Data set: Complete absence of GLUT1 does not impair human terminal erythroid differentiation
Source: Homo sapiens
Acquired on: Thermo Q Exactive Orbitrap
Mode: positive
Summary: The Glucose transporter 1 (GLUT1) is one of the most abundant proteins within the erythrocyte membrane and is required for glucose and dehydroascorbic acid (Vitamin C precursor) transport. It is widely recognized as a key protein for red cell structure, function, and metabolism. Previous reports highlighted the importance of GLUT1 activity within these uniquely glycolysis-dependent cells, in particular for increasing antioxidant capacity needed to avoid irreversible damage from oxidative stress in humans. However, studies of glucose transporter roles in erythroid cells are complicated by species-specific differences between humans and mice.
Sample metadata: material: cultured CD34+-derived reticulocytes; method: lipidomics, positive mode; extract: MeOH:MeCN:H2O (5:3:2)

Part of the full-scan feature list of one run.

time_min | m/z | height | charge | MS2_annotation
0.77 | 163.1111 | 2.7e5 | - |
0.77 | 257.2334 | 2.4e5 | 1 |
0.79 | 343.2952 | 2.7e5 | - |
0.81 | 384.7717 | 3.9e5 | 2 |
0.90 | 467.3956 | 8.5e5 | 1 |
0.90 | 409.3423 | 3.7e5 | 1 |
0.92 | 274.2739 | 5.6e5 | 1 |
0.92 | 420.3317 | 2.4e5 | 1 |
0.94 | 768.5362 | 3.9e5 | 1 |
0.94 | 397.2351 | 2.4e5 | 1 |
0.96 | 200.2372 | 1.3e6 | 1 |
0.96 | 223.0636 | 3.4e5 | - |
0.96 | 225.1083 | 3.0e5 | - |
0.98 | 244.1393 | 3.6e5 | 1 |
0.98 | 181.0284 | 3.3e5 | - |
1.07 | 214.2528 | 5.8e6 | 1 |
1.11 | 230.2477 | 7.6e5 | 1 |
1.11 | 223.0636 | 3.4e5 | - |
1.13 | 304.2996 | 7.2e6 | 1 | C21H38N [M]+
1.13 | 184.0818 | 7.9e5 | 1 |
1.13 | 199.9990 | 4.0e5 | 1 |
1.22 | 378.2402 | 4.5e5 | 1 |
1.24 | 495.4267 | 2.7e6 | - |
1.24 | 437.3735 | 1.1e6 | - |
1.24 | 492.3894 | 3.7e5 | - |
1.26 | 448.3631 | 6.0e5 | 1 | C24H50NO6+
1.26 | 469.2926 | 2.3e5 | 1 |
1.26 | 489.3897 | 2.2e5 | - | C26H53N2O6+
1.29 | 227.2229 | 2.3e6 | 1 | C12H27N4+
1.29 | 279.1590 | 7.3e5 | 1 |
1.29 | 404.3369 | 5.2e5 | - |
1.29 | 301.1410 | 4.2e5 | 1 |
1.29 | 445.3635 | 4.1e5 | - |
1.29 | 288.2896 | 3.3e5 | 1 | C17H38NO2+
1.29 | 219.2107 | 3.3e5 | - |
1.29 | 425.2661 | 3.2e5 | - |
1.29 | 317.1149 | 2.4e5 | 1 |
1.37 | 399.2505 | 6.5e5 | - |
1.37 | 441.7880 | 2.9e5 | 2 |
1.37 | 457.3037 | 2.6e5 | - |
1.39 | 298.3469 | 3.5e5 | 1 |
1.42 | 228.2686 | 3.0e6 | 1 |
1.44 | 200.0593 | 3.3e5 | - |
1.46 | 264.2685 | 1.1e6 | 1 |
1.46 | 882.5680 | 3.9e5 | 1 |
1.46 | 402.2379 | 2.7e5 | 1 |
1.48 | 380.2558 | 4.6e6 | 1 | SPBP 18:1;O2, C18H38NO5P [M+H]+
1.48 | 362.2453 | 3.2e5 | 1 |
1.48 | 452.2770 | 2.5e5 | - | LPE 16:1, C21H42NO7P [M+H]+
1.50 | 332.3309 | 8.5e6 | 1 | C23H42N [M]+
1.50 | 223.0636 | 3.1e5 | - |
1.53 | 297.0824 | 4.4e5 | - |
1.53 | 313.3211 | 2.6e5 | - |
1.53 | 351.3368 | 2.4e5 | - |
1.53 | 482.3240 | 2.3e5 | - |
1.53 | 272.2946 | 2.1e5 | - |
1.53 | 339.2892 | 2.0e5 | - | C21H39O3+
1.55 | 242.2840 | 5.7e6 | 1 | C16H36N+
1.55 | 361.2735 | 2.9e5 | - |
1.55 | 545.3431 | 2.5e5 | - |
1.57 | 502.2925 | 3.5e6 | 1 |
1.57 | 520.3396 | 3.0e6 | 1 |
1.57 | 526.2928 | 2.9e5 | 1 |
1.57 | 526.3609 | 2.6e5 | 2 |
1.59 | 258.2790 | 2.4e6 | 1 |
1.59 | 382.2715 | 8.3e5 | 1 |
1.59 | 450.2881 | 4.9e5 | - |
1.59 | 316.3209 | 4.8e5 | 1 |
1.61 | 281.2949 | 4.0e6 | 1 |
1.61 | 400.3418 | 2.2e6 | 1 | C23H46NO4+
1.61 | 314.3415 | 2.8e5 | - |
1.63 | 282.2791 | 2.0e5 | - |
1.66 | 328.3208 | 1.8e6 | - |
1.68 | 284.3310 | 5.4e5 | 1 |
1.68 | 546.3552 | 5.3e5 | 1 | LPC 20:3, C28H52NO7P [M+H]+
1.68 | 650.4023 | 2.9e5 | - | C32H61NO10P+
1.70 | 496.3393 | 3.3e7 | 1 |
1.70 | 326.3778 | 4.4e6 | 1 |
1.70 | 426.3573 | 2.4e6 | 1 | C25H48NO4+
1.70 | 518.3214 | 1.2e6 | 1 | LPC 16:0, C24H50NO7P [M+Na]+
1.70 | 466.2927 | 7.9e5 | - | LPE 17:1, C22H44NO7P [M+H]+
1.70 | 534.2954 | 5.4e5 | - |
1.70 | 327.3368 | 4.8e5 | - |
1.72 | 594.3760 | 1.4e6 | 1 |
1.72 | 414.3575 | 5.1e5 | - | CAR 17:0, C24H47NO4 [M+H]+
1.72 | 331.3104 | 4.0e5 | - |
1.72 | 680.3764 | 2.7e5 | - |
1.72 | 678.4334 | 2.4e5 | 1 |
1.72 | 316.3209 | 2.3e5 | - |
1.74 | 454.2926 | 3.6e6 | 1 | LPE 16:0, C21H44NO7P [M+H]+
1.74 | 526.3140 | 2.2e6 | 1 | C24H49NO9P+
1.74 | 583.3238 | 1.6e6 | - |
1.74 | 601.3344 | 8.4e5 | 1 |
1.74 | 610.3347 | 6.5e5 | - | C28H53NO11P+
1.74 | 341.3048 | 5.7e5 | 1 |
1.74 | 538.3143 | 3.8e5 | - |
1.76 | 522.3554 | 6.6e6 | 1 | C26H53NO7P+
1.76 | 475.2970 | 3.1e6 | 1 |
1.76 | 624.3501 | 2.3e6 | 1 | C29H55NO11P+
1.76 | 533.3500 | 2.1e6 | - | C30H50N2O4P+
